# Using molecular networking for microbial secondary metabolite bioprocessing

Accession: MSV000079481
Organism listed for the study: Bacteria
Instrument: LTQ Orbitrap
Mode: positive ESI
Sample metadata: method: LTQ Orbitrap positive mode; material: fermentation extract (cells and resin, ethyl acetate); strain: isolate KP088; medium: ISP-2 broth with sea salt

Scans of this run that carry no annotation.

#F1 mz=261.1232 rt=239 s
70.065:0.02; 136.076:1.00; 147.044:0.18; 155.082:0.17; 197.128:0.26; 204.222:0.02; 216.102:0.04; 233.128:0.91; 244.097:0.04

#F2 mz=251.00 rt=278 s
98.984:0.76; 174.992:1.00; 193.002:0.03; 199.088:0.02; 204.134:0.03; 204.220:0.14; 216.018:0.03

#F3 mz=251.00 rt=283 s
98.984:0.68; 108.989:0.02; 113.046:0.02; 142.839:0.02; 174.992:1.00; 181.829:0.02; 193.003:0.02; 204.135:0.03; 204.220:0.16

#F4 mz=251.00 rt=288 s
98.984:0.77; 174.992:1.00; 193.002:0.03; 199.103:0.02; 204.136:0.02; 204.220:0.14

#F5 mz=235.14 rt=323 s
136.075:0.41; 164.069:0.05; 190.121:1.00; 191.125:0.03; 204.140:0.03; 204.224:0.11

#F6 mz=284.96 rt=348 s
124.999:0.14; 160.976:0.14; 186.991:0.25; 204.224:0.02; 211.086:0.03; 222.968:1.00; 248.983:0.02; 273.817:0.02

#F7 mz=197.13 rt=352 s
84.045:0.38; 86.097:0.13; 113.072:0.36; 129.066:1.00; 141.066:0.78; 152.108:0.10; 155.081:0.03

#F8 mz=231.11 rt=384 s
120.081:0.92; 186.091:1.00; 199.093:0.02; 203.118:0.17; 204.220:0.10

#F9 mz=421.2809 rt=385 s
199.090:0.03; 204.137:0.02; 204.222:0.12; 211.144:1.00; 264.105:0.03; 273.818:0.15; 284.078:0.02; 329.107:0.03

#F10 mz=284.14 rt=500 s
98.984:0.02; 125.000:0.12; 130.065:0.13; 132.081:0.04; 160.977:0.16; 170.060:0.04; 186.992:0.25; 204.219:0.02; 222.969:1.00; 248.985:0.02; 267.113:0.04; 273.818:0.03

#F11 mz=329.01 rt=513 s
98.984:0.13; 174.992:0.36; 176.989:0.15; 204.217:0.07; 251.000:0.56; 252.003:0.08; 252.997:1.00; 273.818:0.10

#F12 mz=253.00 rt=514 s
70.092:0.03; 74.885:0.03; 98.984:1.00; 107.038:0.04; 109.034:0.03; 117.027:0.03; 128.141:0.04; 144.164:0.03; 169.177:0.03; 171.198:0.03; 174.992:0.62; 176.989:0.64; 178.122:0.04; 184.071:0.03; 198.086:0.04; 199.091:0.05; 204.134:0.07; 204.218:0.28

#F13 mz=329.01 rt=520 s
98.984:0.13; 174.992:0.32; 176.989:0.15; 204.221:0.07; 251.000:0.55; 252.003:0.05; 252.997:1.00; 273.819:0.02

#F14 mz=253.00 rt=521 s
61.981:0.04; 98.984:1.00; 115.965:0.04; 126.881:0.04; 174.992:0.74; 176.989:0.80; 182.167:0.04; 196.943:0.05; 199.098:0.07; 204.135:0.05; 204.221:0.35; 232.741:0.04

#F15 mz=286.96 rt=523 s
98.984:0.03; 125.000:0.19; 130.065:0.06; 160.977:0.15; 162.973:0.07; 186.992:0.27; 188.989:0.12; 204.217:0.04; 222.969:0.55; 223.972:0.06; 224.966:1.00; 226.086:0.03; 254.081:0.08; 258.112:0.27; 259.116:0.04

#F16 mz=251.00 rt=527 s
98.984:0.82; 99.084:0.02; 108.095:0.02; 111.986:0.03; 174.992:1.00; 193.002:0.03; 202.969:0.02; 203.186:0.03; 204.217:0.17; 222.856:0.02; 232.221:0.02

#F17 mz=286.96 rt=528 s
98.984:0.04; 125.000:0.20; 130.065:0.09; 132.081:0.03; 160.977:0.15; 162.974:0.07; 186.992:0.26; 188.989:0.12; 204.218:0.04; 222.969:0.55; 223.972:0.07; 224.966:1.00; 226.086:0.03; 250.982:0.03; 254.081:0.11; 258.112:0.36; 259.116:0.05

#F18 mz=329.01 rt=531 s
98.984:0.13; 174.992:0.34; 176.989:0.15; 204.216:0.07; 251.000:0.54; 252.003:0.08; 252.997:1.00; 273.818:0.09

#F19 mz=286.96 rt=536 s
98.984:0.03; 125.000:0.20; 130.065:0.08; 160.977:0.15; 162.974:0.06; 186.992:0.26; 188.989:0.12; 204.218:0.04; 222.969:0.56; 223.972:0.07; 224.966:1.00; 226.086:0.09; 250.981:0.03; 254.081:0.22; 255.084:0.03; 258.112:0.71; 259.116:0.10; 273.818:0.05

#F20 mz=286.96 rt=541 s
98.984:0.03; 125.000:0.20; 160.976:0.16; 162.973:0.07; 186.992:0.26; 188.989:0.12; 204.221:0.04; 222.969:0.51; 223.972:0.07; 224.966:1.00; 226.086:0.07; 250.981:0.03; 254.081:0.22; 255.084:0.03; 258.112:0.67; 259.116:0.10; 273.818:0.05

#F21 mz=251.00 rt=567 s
97.882:0.02; 98.984:0.74; 174.992:1.00; 193.003:0.04; 199.097:0.04; 204.133:0.04; 204.218:0.17; 209.202:0.02; 225.747:0.02

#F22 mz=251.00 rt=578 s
72.921:0.02; 82.987:0.02; 85.980:0.02; 98.984:0.78; 140.011:0.02; 142.186:0.02; 159.115:0.02; 168.022:0.03; 170.125:0.02; 174.992:1.00; 175.810:0.02; 187.049:0.02; 199.105:0.05; 202.054:0.03; 204.135:0.04; 204.220:0.18; 228.865:0.02; 246.873:0.02

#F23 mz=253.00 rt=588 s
96.941:0.04; 98.984:1.00; 108.995:0.03; 111.992:0.03; 123.108:0.04; 128.042:0.03; 132.014:0.03; 134.943:0.03; 135.983:0.03; 137.918:0.03; 141.981:0.03; 174.992:0.67; 176.989:0.59; 192.865:0.03; 199.096:0.05; 202.212:0.04; 204.134:0.04; 204.219:0.28

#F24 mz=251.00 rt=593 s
55.050:0.02; 65.009:0.02; 70.079:0.02; 98.984:0.75; 105.127:0.02; 162.198:0.02; 174.992:1.00; 192.059:0.02; 204.136:0.03; 204.221:0.17

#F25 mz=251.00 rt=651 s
76.095:0.02; 98.984:0.82; 114.844:0.02; 119.033:0.03; 123.029:0.02; 123.150:0.02; 156.160:0.02; 174.992:1.00; 200.006:0.02; 201.150:0.02; 204.135:0.04; 204.219:0.19; 216.018:0.03; 236.099:0.03; 246.308:0.02; 247.298:0.03

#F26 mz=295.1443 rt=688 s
120.081:0.40; 121.084:0.02; 204.218:0.05; 219.175:0.03; 222.128:0.03; 250.123:0.08; 267.149:1.00; 268.153:0.10; 273.818:0.07

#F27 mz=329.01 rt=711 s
98.984:0.13; 174.992:0.32; 176.989:0.15; 198.091:0.04; 204.216:0.09; 251.000:0.53; 252.003:0.06; 252.997:1.00; 273.818:0.11; 310.237:0.32; 311.221:0.03; 311.241:0.05

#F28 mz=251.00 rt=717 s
65.919:0.03; 67.058:0.02; 91.025:0.02; 94.988:0.02; 98.984:0.79; 160.981:0.02; 174.992:1.00; 177.200:0.02; 192.208:0.02; 199.073:0.04; 204.129:0.04; 204.214:0.21; 205.882:0.02; 221.040:0.02; 224.846:0.02; 232.830:0.02

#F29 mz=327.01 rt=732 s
98.984:0.08; 174.992:0.33; 204.216:0.06; 219.174:0.02; 251.000:1.00; 253.086:0.02; 268.190:0.03; 280.227:0.04; 308.222:0.23; 309.225:0.06

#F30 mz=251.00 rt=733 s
98.984:0.74; 126.166:0.02; 135.018:0.02; 160.112:0.02; 174.992:1.00; 186.151:0.02; 199.085:0.02; 199.795:0.02; 204.130:0.05; 204.215:0.17

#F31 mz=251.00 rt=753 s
64.001:0.03; 98.984:0.70; 100.920:0.02; 127.159:0.03; 130.905:0.02; 174.992:1.00; 195.954:0.02; 197.190:0.02; 204.131:0.04; 204.215:0.18; 206.198:0.02; 215.231:0.02; 247.106:0.02; 248.902:0.02

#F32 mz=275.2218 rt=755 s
143.107:0.03; 183.138:0.03; 203.179:0.11; 204.216:0.06; 221.190:0.51; 229.154:0.03; 239.200:1.00; 257.211:0.60

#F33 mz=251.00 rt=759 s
57.893:0.02; 64.912:0.02; 93.866:0.02; 98.984:0.68; 123.007:0.02; 125.863:0.02; 159.012:0.03; 174.992:1.00; 193.002:0.02; 199.090:0.03; 200.047:0.03; 204.215:0.18

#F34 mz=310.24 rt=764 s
115.084:0.06; 136.165:0.07; 156.035:0.06; 169.214:0.06; 186.112:0.08; 203.179:0.71; 204.133:0.09; 204.217:0.42; 221.190:1.00; 228.159:0.08; 254.175:0.07; 262.975:0.06; 264.232:0.22; 273.724:0.08; 273.818:0.48; 282.243:0.20; 284.079:0.09; 292.228:0.14

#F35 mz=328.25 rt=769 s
114.906:0.03; 154.057:0.03; 199.092:0.04; 204.215:0.23; 207.794:0.03; 239.200:0.04; 244.795:0.03; 248.730:0.03; 253.180:0.03; 264.061:0.03; 264.103:0.05; 273.818:0.31; 282.242:0.31; 284.078:0.06; 289.092:0.03; 299.951:0.03; 310.237:1.00; 314.383:0.03

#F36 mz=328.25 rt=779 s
92.072:0.03; 128.082:0.03; 148.962:0.03; 155.901:0.03; 199.089:0.05; 204.215:0.27; 212.188:0.03; 227.196:0.03; 239.199:0.05; 255.785:0.04; 264.104:0.06; 265.928:0.04; 273.818:0.37; 282.243:0.37; 284.077:0.06; 310.238:1.00; 316.386:0.03

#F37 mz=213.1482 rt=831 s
67.054:0.05; 81.069:0.11; 85.064:0.03; 93.069:0.08; 95.085:0.07; 97.064:0.04; 99.080:0.03; 111.080:0.05; 117.069:0.05; 125.985:0.03; 131.085:0.04; 133.100:0.16; 135.116:0.27; 149.131:1.00; 159.115:0.62; 177.126:0.79; 204.216:0.09; 213.146:0.70

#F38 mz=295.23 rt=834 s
199.090:0.03; 204.129:0.03; 204.214:0.14; 241.195:0.02; 251.972:0.03; 259.205:0.05; 264.105:0.02; 273.818:0.18; 277.216:1.00; 284.078:0.04

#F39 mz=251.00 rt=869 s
79.068:0.02; 98.984:0.71; 102.061:0.02; 105.935:0.02; 111.988:0.03; 153.078:0.03; 174.992:1.00; 194.114:0.02; 199.084:0.04; 204.133:0.05; 204.217:0.20

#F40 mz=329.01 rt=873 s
98.984:0.12; 174.992:0.34; 176.989:0.16; 204.215:0.10; 251.000:0.57; 252.004:0.07; 252.997:1.00; 265.714:0.02; 273.818:0.12; 284.079:0.02; 311.221:0.02

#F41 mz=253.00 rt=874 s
66.993:0.04; 85.036:0.04; 98.984:1.00; 100.879:0.05; 101.965:0.05; 102.917:0.05; 130.839:0.04; 174.992:0.65; 175.997:0.04; 176.989:0.71; 204.131:0.08; 204.215:0.41

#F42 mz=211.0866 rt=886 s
86.096:0.03; 138.128:0.04; 155.154:0.03; 169.076:1.00; 170.079:0.05; 175.148:0.03; 183.149:0.25; 185.071:0.20; 192.146:0.03; 193.122:0.04; 193.159:0.05; 194.079:0.12; 194.118:0.04; 199.087:0.02; 204.132:0.03; 204.216:0.12; 211.086:0.89

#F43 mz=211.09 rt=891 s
169.076:0.14; 183.149:0.01; 185.071:0.03; 193.076:0.22; 204.212:0.01; 211.086:1.00

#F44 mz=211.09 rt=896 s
169.076:0.13; 183.149:0.01; 185.071:0.03; 193.076:0.20; 193.159:0.01; 204.215:0.01; 211.086:1.00

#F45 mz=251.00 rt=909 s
58.975:0.03; 83.005:0.03; 98.984:0.74; 106.945:0.02; 134.109:0.02; 161.025:0.02; 174.992:1.00; 175.227:0.02; 204.134:0.04; 204.218:0.22; 214.760:0.03; 227.750:0.03; 237.140:0.03

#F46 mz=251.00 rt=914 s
78.998:0.02; 98.984:0.72; 99.080:0.03; 127.104:0.03; 138.815:0.03; 157.831:0.03; 163.854:0.04; 167.083:0.03; 174.992:1.00; 180.947:0.02; 188.818:0.03; 204.131:0.05; 204.216:0.22

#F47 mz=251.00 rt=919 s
56.889:0.02; 67.995:0.03; 81.932:0.03; 98.984:0.75; 117.053:0.03; 129.093:0.03; 174.992:1.00; 189.985:0.03; 194.143:0.03; 199.094:0.04; 204.216:0.21; 207.053:0.03; 223.936:0.03

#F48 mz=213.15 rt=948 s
125.987:0.17; 130.887:0.03; 135.117:0.03; 136.921:0.02; 141.001:0.09; 143.997:0.10; 149.133:0.12; 158.027:0.16; 159.117:0.06; 167.013:0.05; 167.029:0.02; 177.128:0.10; 184.152:0.03; 195.138:1.00; 195.219:0.02; 204.131:0.04; 204.216:0.18; 213.148:0.07

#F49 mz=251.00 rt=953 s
62.934:0.03; 63.083:0.03; 70.025:0.02; 88.072:0.04; 98.984:0.75; 102.950:0.03; 119.139:0.03; 139.072:0.03; 170.892:0.02; 174.992:1.00; 186.100:0.03; 199.085:0.03; 204.129:0.04; 204.215:0.21; 227.021:0.02; 228.070:0.03

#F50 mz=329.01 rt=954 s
98.984:0.13; 174.992:0.36; 176.989:0.16; 204.132:0.02; 204.216:0.10; 251.000:0.61; 252.003:0.07; 252.997:1.00; 273.818:0.13; 311.219:0.02

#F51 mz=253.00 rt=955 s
88.902:0.05; 98.984:1.00; 104.027:0.05; 126.116:0.05; 137.870:0.05; 161.956:0.05; 174.992:0.71; 175.800:0.05; 176.989:0.67; 199.086:0.07; 204.130:0.09; 204.215:0.39; 246.234:0.04

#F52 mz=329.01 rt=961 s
98.984:0.13; 174.992:0.31; 176.989:0.15; 204.216:0.09; 251.000:0.54; 252.004:0.08; 252.997:1.00; 273.818:0.12

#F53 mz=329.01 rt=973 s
98.984:0.13; 174.992:0.32; 176.989:0.16; 204.214:0.10; 251.000:0.54; 252.003:0.05; 252.997:1.00; 273.818:0.12; 311.220:0.03

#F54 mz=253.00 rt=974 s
58.071:0.05; 67.001:0.04; 71.898:0.05; 77.104:0.05; 87.914:0.04; 98.984:1.00; 113.964:0.04; 138.135:0.05; 144.083:0.05; 172.161:0.05; 174.992:0.58; 176.989:0.61; 198.914:0.06; 199.092:0.08; 200.871:0.05; 204.131:0.07; 204.215:0.39; 248.866:0.06

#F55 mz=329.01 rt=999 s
98.984:0.11; 174.992:0.33; 176.989:0.16; 204.124:0.02; 204.210:0.09; 251.000:0.55; 251.979:0.02; 252.003:0.09; 252.997:1.00; 273.818:0.12; 284.078:0.02; 311.221:0.03

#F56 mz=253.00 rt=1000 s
56.031:0.04; 83.971:0.05; 98.984:1.00; 107.952:0.04; 110.899:0.04; 115.042:0.05; 116.865:0.04; 119.999:0.04; 120.908:0.04; 140.011:0.05; 159.099:0.04; 173.091:0.04; 174.992:0.59; 176.989:0.60; 186.123:0.05; 199.088:0.07; 204.126:0.08; 204.211:0.39

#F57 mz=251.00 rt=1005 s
63.915:0.02; 66.065:0.03; 69.085:0.02; 84.045:0.02; 84.897:0.02; 92.873:0.02; 92.997:0.02; 98.984:0.73; 118.855:0.02; 174.992:1.00; 186.124:0.03; 193.003:0.03; 202.056:0.02; 204.127:0.05; 204.212:0.21; 216.018:0.03

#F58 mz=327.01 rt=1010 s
98.984:0.10; 174.992:0.29; 204.213:0.07; 251.000:1.00; 273.818:0.09; 309.205:0.02

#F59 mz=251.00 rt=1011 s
66.994:0.02; 78.918:0.03; 79.001:0.03; 85.074:0.02; 87.030:0.02; 94.103:0.03; 98.984:0.76; 119.029:0.03; 160.091:0.03; 162.974:0.03; 165.073:0.02; 174.992:1.00; 187.994:0.03; 198.965:0.03; 204.126:0.05; 204.212:0.20; 245.074:0.03

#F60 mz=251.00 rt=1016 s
58.992:0.02; 98.984:0.74; 104.884:0.02; 116.995:0.03; 118.938:0.02; 140.070:0.02; 141.923:0.03; 158.853:0.03; 161.126:0.03; 163.008:0.03; 174.992:1.00; 199.092:0.03; 204.128:0.05; 204.213:0.22

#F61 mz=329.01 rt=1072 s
98.984:0.17; 174.992:0.35; 176.989:0.17; 204.213:0.02; 251.000:0.54; 252.003:0.07; 252.997:1.00; 273.818:0.03

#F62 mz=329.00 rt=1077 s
98.984:0.16; 174.992:0.36; 176.989:0.17; 204.214:0.03; 251.000:0.56; 252.003:0.08; 252.997:1.00; 273.818:0.04

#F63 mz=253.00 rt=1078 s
98.984:1.00; 116.995:0.03; 174.992:0.67; 175.995:0.03; 176.989:0.72; 199.080:0.03; 204.214:0.13; 204.223:0.02

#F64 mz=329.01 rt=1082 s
98.984:0.14; 174.992:0.33; 176.989:0.16; 204.215:0.04; 251.000:0.54; 252.004:0.07; 252.997:1.00; 273.818:0.05

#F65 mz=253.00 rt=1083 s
87.044:0.02; 98.984:1.00; 140.010:0.02; 174.992:0.62; 176.989:0.60; 199.080:0.02; 204.213:0.16; 215.265:0.02

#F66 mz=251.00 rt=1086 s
98.984:0.70; 116.995:0.03; 174.992:1.00; 193.003:0.03; 204.128:0.02; 204.212:0.12

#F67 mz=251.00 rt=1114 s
73.105:0.03; 74.946:0.03; 80.061:0.03; 88.015:0.03; 92.871:0.03; 98.984:0.73; 102.863:0.03; 116.995:0.03; 147.132:0.03; 150.831:0.03; 160.182:0.03; 174.992:1.00; 182.132:0.03; 197.053:0.03; 199.092:0.04; 204.130:0.03; 204.215:0.22; 214.176:0.03

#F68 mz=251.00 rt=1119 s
59.887:0.02; 87.996:0.03; 98.984:0.66; 114.842:0.03; 116.060:0.02; 129.835:0.02; 130.882:0.03; 146.121:0.03; 174.992:1.00; 181.011:0.02; 199.079:0.03; 204.131:0.04; 204.214:0.22; 239.032:0.03

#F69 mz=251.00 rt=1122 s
71.996:0.03; 89.014:0.03; 92.002:0.03; 98.984:0.69; 113.124:0.03; 115.072:0.03; 133.155:0.03; 173.128:0.03; 174.992:1.00; 193.003:0.05; 202.015:0.03; 204.213:0.23; 213.053:0.03; 223.238:0.03; 228.159:0.03; 229.269:0.03; 230.230:0.03; 238.791:0.03

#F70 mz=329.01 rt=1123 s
98.984:0.13; 174.992:0.33; 176.989:0.16; 204.213:0.10; 251.000:0.51; 252.004:0.08; 252.997:1.00; 273.818:0.12

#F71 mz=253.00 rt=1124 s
56.956:0.04; 57.951:0.05; 62.997:0.05; 98.984:1.00; 116.995:0.05; 124.097:0.05; 127.979:0.05; 138.894:0.06; 139.087:0.05; 146.808:0.05; 174.992:0.76; 176.989:0.70; 179.782:0.05; 204.214:0.44; 208.766:0.05; 219.119:0.05; 222.944:0.05; 249.750:0.06

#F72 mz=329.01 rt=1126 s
98.984:0.16; 174.992:0.29; 176.989:0.16; 204.214:0.10; 251.000:0.55; 252.004:0.06; 252.997:1.00; 272.238:0.02; 272.290:0.02; 273.818:0.03; 284.078:0.02

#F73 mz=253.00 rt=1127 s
72.948:0.05; 73.929:0.04; 98.984:1.00; 114.894:0.05; 116.994:0.06; 122.862:0.05; 137.038:0.05; 174.992:0.71; 176.989:0.72; 191.828:0.04; 199.074:0.07; 199.765:0.05; 204.128:0.07; 204.212:0.42; 209.906:0.06; 249.976:0.05

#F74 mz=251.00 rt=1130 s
67.068:0.03; 74.082:0.03; 85.894:0.03; 98.984:0.74; 109.010:0.03; 116.995:0.03; 124.031:0.03; 130.128:0.03; 140.114:0.03; 142.125:0.03; 152.995:0.03; 160.910:0.03; 174.992:1.00; 199.085:0.03; 204.130:0.04; 204.214:0.23; 217.835:0.03; 244.289:0.03
